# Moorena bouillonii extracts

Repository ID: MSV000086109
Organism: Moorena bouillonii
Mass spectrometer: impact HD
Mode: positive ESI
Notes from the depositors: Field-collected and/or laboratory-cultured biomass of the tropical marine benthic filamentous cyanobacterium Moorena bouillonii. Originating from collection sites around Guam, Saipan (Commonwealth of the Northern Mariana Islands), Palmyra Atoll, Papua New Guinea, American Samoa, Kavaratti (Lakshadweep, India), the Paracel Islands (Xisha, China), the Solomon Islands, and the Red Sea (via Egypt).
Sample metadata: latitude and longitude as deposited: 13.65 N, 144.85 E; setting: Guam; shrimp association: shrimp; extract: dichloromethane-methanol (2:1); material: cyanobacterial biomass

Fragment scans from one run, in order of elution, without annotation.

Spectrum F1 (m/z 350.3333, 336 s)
69.036[50]
83.054[125]
93.040[63]
95.056[60]
97.034[51]
97.072[81]
100.046[70]
107.058[56]
109.073[45]
111.053[88]
114.064[80]
121.075[70]
128.082[70]
135.093[102]
139.087[71]
142.100[40]
149.109[89]
163.127[69]
233.210[82]
251.222[51]
268.249[216]
350.333[1000]

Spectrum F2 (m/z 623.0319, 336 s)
289.932[58]
298.298[38]
331.944[93]
333.938[39]
351.953[73]
353.948[37]
393.963[175]
413.970[123]
415.966[90]
455.983[168]
457.979[53]
475.989[148]
477.986[333]
501.224[65]
540.004[835]
541.006[106]
558.015[283]
623.032[1000]

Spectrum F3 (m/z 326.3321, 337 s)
88.045[25]
102.062[29]
116.080[10]
144.114[9]
158.132[15]
172.149[14]
256.250[421]
257.253[64]
326.332[1000]

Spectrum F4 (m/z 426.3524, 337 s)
102.062[47]
144.078[32]
162.091[83]
352.313[31]
366.328[1000]
367.332[288]
368.335[35]
394.325[372]
395.328[108]
426.351[36]

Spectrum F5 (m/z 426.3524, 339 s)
102.062[46]
144.078[34]
162.091[87]
352.313[33]
366.329[1000]
367.332[286]
368.336[33]
394.325[367]
395.328[109]
426.352[37]

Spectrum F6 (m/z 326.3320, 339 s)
88.045[23]
102.062[25]
116.080[12]
144.115[13]
158.132[18]
172.149[10]
256.250[442]
257.253[64]
326.332[1000]

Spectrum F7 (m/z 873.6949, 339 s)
366.329[471]
367.333[119]
448.335[1000]
449.339[285]
450.341[38]

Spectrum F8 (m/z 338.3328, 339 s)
88.045[23]
102.062[25]
256.250[1000]
257.253[153]
338.332[199]

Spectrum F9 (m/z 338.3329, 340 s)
88.045[30]
102.062[31]
256.250[1000]
257.253[164]
338.333[188]

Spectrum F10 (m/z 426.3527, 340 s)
102.063[47]
144.078[34]
162.091[85]
352.314[32]
366.329[1000]
367.333[291]
368.336[36]
394.325[364]
395.329[111]
426.353[36]

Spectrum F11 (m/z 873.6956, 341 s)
366.329[486]
367.333[122]
448.335[1000]
449.339[283]
450.342[39]

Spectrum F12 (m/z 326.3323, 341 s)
88.045[20]
102.062[22]
116.080[10]
158.132[17]
172.148[13]
256.249[460]
257.253[67]
326.332[1000]

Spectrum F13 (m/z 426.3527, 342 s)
102.062[49]
144.078[36]
162.091[82]
352.313[33]
366.329[1000]
367.332[280]
368.336[31]
394.325[356]
395.329[109]
426.353[35]

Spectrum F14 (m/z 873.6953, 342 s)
366.329[519]
367.333[127]
448.335[1000]
449.339[285]
450.341[42]

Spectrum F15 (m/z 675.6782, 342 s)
256.250[158]
257.253[28]
338.333[1000]
339.336[263]
340.339[29]

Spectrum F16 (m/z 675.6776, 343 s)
256.250[173]
257.253[29]
338.333[1000]
339.336[272]
340.339[29]

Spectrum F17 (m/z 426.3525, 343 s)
102.062[49]
144.078[35]
162.091[88]
352.312[33]
366.329[1000]
367.332[287]
368.335[33]
394.325[371]
395.328[114]
426.352[38]

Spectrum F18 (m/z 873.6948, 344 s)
366.329[491]
367.333[118]
448.335[1000]
449.339[287]
450.342[41]

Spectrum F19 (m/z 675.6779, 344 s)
256.250[180]
257.253[31]
338.333[1000]
339.336[257]
340.339[27]

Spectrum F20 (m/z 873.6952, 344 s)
366.329[507]
367.332[127]
448.335[1000]
449.339[282]
450.342[40]

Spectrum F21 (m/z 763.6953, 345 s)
162.091[117]
338.334[32]
366.329[1000]
367.332[260]
368.335[32]
394.325[387]
395.329[104]
426.352[527]
427.356[156]
428.358[23]

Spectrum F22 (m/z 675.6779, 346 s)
256.250[187]
257.253[33]
338.333[1000]
339.336[266]
340.340[29]

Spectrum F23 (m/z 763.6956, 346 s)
144.078[20]
162.091[126]
338.333[56]
366.329[1000]
367.333[248]
368.336[27]
394.325[410]
395.329[115]
426.352[510]
427.355[166]
428.360[22]

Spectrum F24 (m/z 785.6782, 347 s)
338.333[59]
366.329[868]
367.333[179]
368.337[28]
381.304[22]
448.335[1000]
449.338[298]
450.341[49]
783.526[35]

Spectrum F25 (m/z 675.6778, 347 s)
256.250[186]
257.253[31]
338.333[1000]
339.336[262]
340.340[28]

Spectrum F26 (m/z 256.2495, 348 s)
74.027[10]
79.022[6]
81.036[5]
83.053[14]
86.029[7]
88.045[83]
91.025[6]
93.041[7]
95.055[11]
97.072[12]
102.062[107]
103.065[8]
116.080[62]
130.099[18]
133.077[6]
144.115[13]
158.132[18]
172.150[16]
186.164[9]
200.183[9]
212.222[10]
256.249[1000]

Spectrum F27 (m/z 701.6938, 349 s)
256.250[137]
257.253[29]
282.269[25]
338.333[946]
339.336[243]
340.341[31]
364.349[1000]
365.353[286]
366.355[34]
427.107[34]
683.265[46]
684.268[22]

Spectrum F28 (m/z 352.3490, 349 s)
71.051[72]
83.053[54]
88.045[75]
88.081[123]
95.055[48]
97.071[45]
114.065[48]
121.075[41]
142.098[51]
156.116[135]
166.966[39]
170.133[167]
184.150[161]
198.166[97]
199.947[158]
212.185[60]
226.203[62]
268.249[581]
269.255[95]
282.266[51]
350.333[164]
352.349[1000]

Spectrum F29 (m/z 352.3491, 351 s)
71.052[34]
83.055[32]
88.044[51]
88.081[55]
95.055[32]
97.071[29]
105.040[27]
135.091[24]
142.100[28]
156.117[45]
165.957[46]
166.964[46]
170.133[67]
184.151[60]
198.167[29]
199.948[175]
268.250[1000]
269.254[115]
270.265[47]
282.267[34]
350.331[269]
352.349[499]

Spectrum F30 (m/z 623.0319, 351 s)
269.924[37]
287.936[38]
289.932[66]
290.916[43]
331.944[120]
351.953[83]
353.947[43]
373.958[37]
393.963[180]
413.971[134]
415.967[118]
455.983[166]
457.980[56]
475.990[183]
477.986[324]
478.983[44]
540.004[894]
541.007[99]
558.015[277]
621.392[71]
623.032[1000]

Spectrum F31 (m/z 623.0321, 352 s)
269.924[39]
289.931[54]
331.944[102]
351.951[66]
373.956[43]
393.964[179]
395.962[41]
413.971[116]
415.967[103]
455.983[173]
457.979[54]
475.990[182]
477.986[334]
540.004[849]
541.006[77]
558.014[302]
621.392[45]
623.032[1000]

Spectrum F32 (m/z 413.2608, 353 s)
81.038[27]
107.057[30]
109.074[35]
119.058[48]
143.065[28]
145.078[35]
147.093[41]
159.094[48]
170.987[67]
188.997[304]
189.067[38]
271.194[50]
272.199[31]
301.129[514]
302.134[137]
353.278[34]
355.252[29]
365.351[79]
373.243[34]
411.275[35]
411.334[136]
413.260[1000]

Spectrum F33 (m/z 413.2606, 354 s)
69.035[23]
95.056[34]
105.042[38]
107.054[22]
109.073[35]
117.044[23]
135.092[25]
145.076[28]
147.092[38]
157.077[27]
167.971[25]
169.080[26]
170.984[96]
183.099[26]
188.996[250]
253.181[25]
301.130[609]
302.133[80]
365.351[22]
411.262[24]
411.339[75]
413.259[1000]

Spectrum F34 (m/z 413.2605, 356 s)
69.034[41]
83.055[44]
95.055[66]
105.041[120]
109.073[66]
111.088[37]
133.078[40]
135.091[35]
137.108[44]
147.093[63]
164.084[45]
170.985[80]
171.096[46]
187.131[42]
188.996[187]
271.191[42]
301.128[477]
302.132[102]
365.352[37]
411.303[37]
411.333[47]
413.261[1000]

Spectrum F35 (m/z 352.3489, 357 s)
88.044[24]
102.063[23]
270.266[1000]
271.270[176]
352.349[250]

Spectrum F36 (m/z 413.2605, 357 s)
83.053[22]
95.056[28]
105.041[48]
107.058[19]
124.050[19]
133.079[40]
135.092[21]
143.062[24]
155.064[20]
170.985[74]
173.112[24]
185.113[24]
188.996[244]
228.215[26]
298.204[18]
301.129[529]
302.133[115]
319.144[20]
352.349[23]
365.352[38]
411.324[26]
413.259[1000]

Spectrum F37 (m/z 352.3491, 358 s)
88.045[20]
102.063[27]
199.947[22]
270.266[1000]
271.270[160]
352.349[229]

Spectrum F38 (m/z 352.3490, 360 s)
88.045[20]
102.062[23]
270.266[1000]
271.270[160]
352.349[218]

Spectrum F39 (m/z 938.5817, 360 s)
210.131[66]
276.181[17]
381.304[109]
382.307[52]
385.275[26]
388.239[162]
389.243[36]
403.287[48]
404.291[13]
410.235[30]
515.343[348]
516.347[93]
517.351[22]
902.604[275]
903.608[142]
904.606[119]
905.605[45]
906.607[12]
934.620[19]
935.620[36]
936.614[22]
938.581[1000]

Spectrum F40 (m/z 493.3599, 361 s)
100.083[193]
113.032[319]
114.036[34]
146.094[138]
147.095[34]
169.030[34]
236.186[418]
237.189[61]
254.197[902]
255.201[207]
258.098[55]
322.262[80]
335.294[59]
350.261[113]
353.308[56]
363.294[110]
364.295[39]
381.303[1000]
382.307[252]
398.276[45]
490.427[33]
491.358[41]

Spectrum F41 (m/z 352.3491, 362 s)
88.045[21]
102.062[24]
270.266[1000]
271.270[169]
352.349[223]

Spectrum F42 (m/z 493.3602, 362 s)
95.056[40]
100.083[197]
101.086[38]
113.032[310]
146.094[136]
205.140[51]
208.189[34]
236.185[330]
237.189[67]
254.198[984]
255.200[158]
258.097[64]
316.218[35]
322.263[81]
335.298[65]
350.259[136]
353.308[69]
363.293[124]
381.304[1000]
382.307[273]
398.276[64]
491.359[46]

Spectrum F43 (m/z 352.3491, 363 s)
88.044[25]
102.063[24]
270.266[1000]
271.270[167]
352.349[213]

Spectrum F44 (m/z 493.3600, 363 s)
100.084[180]
113.032[282]
117.043[38]
131.061[34]
146.094[131]
187.127[34]
205.141[38]
236.185[326]
237.190[78]
254.197[884]
255.201[173]
258.097[60]
322.266[81]
335.298[92]
350.261[120]
353.307[64]
354.311[35]
363.292[113]
381.304[1000]
382.306[271]
398.274[55]
491.365[54]

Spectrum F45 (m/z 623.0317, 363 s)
287.934[39]
289.932[43]
312.316[521]
313.320[113]
331.945[76]
351.952[74]
373.957[37]
393.964[196]
413.971[89]
415.966[105]
455.983[164]
457.978[53]
475.989[152]
477.986[321]
540.004[849]
541.006[87]
558.015[273]
623.031[1000]

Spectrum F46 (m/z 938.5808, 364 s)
164.086[73]
210.132[491]
211.135[107]
224.147[73]
381.304[354]
382.307[112]
388.241[143]
403.287[74]
410.245[46]
515.343[387]
516.347[138]
616.393[70]
624.415[52]
902.603[349]
903.603[167]
904.603[140]
905.603[47]
934.616[115]
935.533[57]
935.617[256]
936.629[179]
938.582[1000]

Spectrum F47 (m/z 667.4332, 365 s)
255.098[29]
273.111[45]
283.095[127]
283.252[69]
295.097[43]
301.106[40]
311.092[158]
311.284[69]
312.316[45]
313.107[80]
313.318[27]
329.104[1000]
330.106[217]
339.089[82]
357.100[885]
358.103[183]
359.104[33]
371.115[49]
389.127[659]
390.131[162]
665.420[48]
667.440[30]

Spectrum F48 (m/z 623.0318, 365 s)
287.936[46]
289.931[56]
331.944[96]
333.940[40]
351.952[76]
393.964[184]
413.972[111]
415.967[108]
455.985[166]
457.979[55]
475.990[177]
477.986[317]
540.005[840]
541.007[100]
558.016[281]
623.031[1000]

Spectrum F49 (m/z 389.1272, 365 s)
105.041[248]
148.999[409]
227.065[190]
227.102[127]
241.083[282]
242.087[181]
245.112[228]
255.099[584]
256.102[151]
269.078[277]
270.083[112]
273.109[164]
283.095[1000]
284.098[182]
284.285[125]
301.109[118]
311.091[620]
329.103[886]
330.106[185]
339.090[133]
357.099[407]
358.102[121]

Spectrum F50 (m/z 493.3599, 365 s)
100.083[169]
110.068[48]
113.033[262]
133.077[41]
146.094[144]
236.186[379]
237.188[82]
254.198[963]
255.200[145]
322.265[79]
323.269[38]
335.297[63]
350.260[94]
351.264[43]
363.291[114]
381.304[1000]
382.307[306]
383.308[39]
398.276[37]
490.435[35]
491.360[62]
493.363[49]

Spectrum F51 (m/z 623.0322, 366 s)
269.924[39]
289.931[67]
290.915[40]
331.944[102]
351.952[65]
353.947[47]
393.964[215]
395.962[49]
413.971[124]
415.967[116]
455.983[190]
457.980[53]
475.991[200]
477.986[352]
540.004[893]
541.006[120]
558.015[286]
623.031[1000]

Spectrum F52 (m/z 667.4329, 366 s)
273.112[42]
283.096[116]
283.251[97]
295.099[36]
311.092[177]
311.284[92]
312.096[35]
313.108[78]
314.111[31]
329.103[1000]
330.107[223]
339.090[70]
357.100[848]
358.102[188]
371.117[36]
389.127[654]
390.131[143]
573.282[36]
633.309[49]
665.332[35]
665.426[62]
667.425[36]

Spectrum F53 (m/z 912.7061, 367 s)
210.132[129]
211.136[13]
224.149[31]
262.129[52]
362.188[17]
376.204[18]
381.305[47]
479.271[10]
489.292[24]
503.306[15]
515.344[12]
558.448[16]
616.393[57]
617.398[19]
658.504[12]
672.518[10]
763.514[10]
785.604[14]
909.599[23]
910.504[20]
910.617[42]
912.706[1000]

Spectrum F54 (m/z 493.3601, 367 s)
100.083[177]
113.032[345]
146.094[144]
166.100[35]
205.140[36]
236.185[322]
237.187[69]
254.198[921]
255.200[170]
322.265[78]
335.298[54]
350.258[115]
353.307[58]
363.294[140]
364.294[35]
381.304[1000]
382.308[293]
383.314[45]
398.277[73]
426.274[37]
491.351[38]
493.354[57]

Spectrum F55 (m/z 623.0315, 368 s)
269.925[40]
289.930[55]
331.945[111]
351.950[64]
353.946[39]
393.963[189]
413.970[124]
415.967[129]
455.982[164]
457.979[47]
475.990[158]
477.985[322]
540.004[839]
541.007[103]
558.014[269]
623.032[1000]

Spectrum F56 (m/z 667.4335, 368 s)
273.110[43]
283.095[123]
283.251[122]
295.096[41]
311.092[182]
311.284[89]
312.095[37]
313.108[74]
329.104[1000]
330.106[198]
339.088[67]
357.100[834]
358.103[165]
389.127[593]
390.131[170]
573.284[92]
574.289[42]
633.307[88]
634.312[39]
665.334[56]
665.419[37]
667.443[36]

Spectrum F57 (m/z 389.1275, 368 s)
105.041[1000]
106.045[146]
122.070[163]
149.002[169]
227.068[180]
227.101[118]
241.047[95]
241.084[299]
245.116[122]
255.099[361]
263.146[136]
269.080[237]
270.084[97]
283.096[841]
284.097[118]
284.281[177]
301.108[90]
311.092[382]
322.263[122]
329.104[534]
357.099[249]
358.241[115]

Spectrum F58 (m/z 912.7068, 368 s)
210.131[112]
211.134[27]
224.148[29]
262.127[58]
263.128[11]
362.184[25]
366.180[13]
376.205[14]
381.305[28]
489.293[18]
493.357[10]
503.309[15]
515.346[11]
616.392[53]
617.395[21]
658.512[10]
785.607[10]
909.484[14]
909.608[25]
910.508[17]
910.614[36]
912.706[1000]

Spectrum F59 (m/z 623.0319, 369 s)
269.924[48]
287.936[41]
289.932[61]
291.927[42]
331.944[88]
351.952[82]
353.949[41]
373.957[41]
393.966[199]
395.963[41]
413.972[142]
415.967[127]
455.984[198]
457.979[61]
475.990[191]
477.985[391]
478.982[39]
540.005[936]
541.008[88]
558.015[287]
623.032[1000]

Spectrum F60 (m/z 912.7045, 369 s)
210.131[100]
211.133[13]
224.152[16]
262.128[70]
263.131[14]
322.229[11]
362.188[20]
376.204[22]
381.305[40]
434.258[11]
479.268[18]
489.290[16]
503.305[25]
616.395[63]
617.397[15]
785.611[11]
909.511[11]
909.581[20]
910.501[13]
910.557[17]
910.615[31]
912.706[1000]
